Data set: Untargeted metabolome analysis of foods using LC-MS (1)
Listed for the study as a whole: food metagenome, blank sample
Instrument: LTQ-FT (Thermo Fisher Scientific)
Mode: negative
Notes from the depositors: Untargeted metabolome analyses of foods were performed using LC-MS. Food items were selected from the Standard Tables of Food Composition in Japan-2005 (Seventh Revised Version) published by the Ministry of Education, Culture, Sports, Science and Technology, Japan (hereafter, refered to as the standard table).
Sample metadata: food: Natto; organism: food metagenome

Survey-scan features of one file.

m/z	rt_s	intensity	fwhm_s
405.215	2472	1.2e5	11
690.545	2472	9.2e4	20
316.167	2472	7.9e4	15
789.189	2472	6.7e4	21
760.390	2472	6.7e4	14
1185.638	2472	6.1e4	10
808.338	2474	3.0e5	24
645.362	2474	2.7e5	13
613.819	2474	8.4e4	14
1068.445	2474	7.9e4	20
1008.491	2476	3.0e5	18
491.177	2476	2.7e5	13
648.289	2476	1.3e5	20
784.317	2476	7.5e4	16
580.263	2476	6.6e4	14
1146.547	2476	6.3e4	18
342.240	2477	2.2e5	21
378.167	2477	1.3e5	16
977.497	2477	1.1e5	16
643.367	2477	7.3e4	13
411.262	2477	7.3e4	22
760.358	2477	6.3e4	25
403.161	2479	1.2e5	20
1135.586	2479	1.0e5	9
594.242	2479	6.3e4	25
898.453	2480	2.6e5	18
794.278	2480	2.0e5	16
841.389	2480	1.3e5	15
1338.732	2480	1.1e5	15
562.289	2480	1.0e5	18
606.315	2480	8.4e4	15
813.357	2480	7.7e4	15
425.277	2480	7.4e4	15
457.267	2480	5.9e4	23
750.289	2482	2.3e5	13
967.383	2482	8.5e4	35
334.177	2482	5.8e4	17
506.226	2483	1.4e5	15
510.330	2483	1.1e5	13
827.373	2483	5.8e4	33
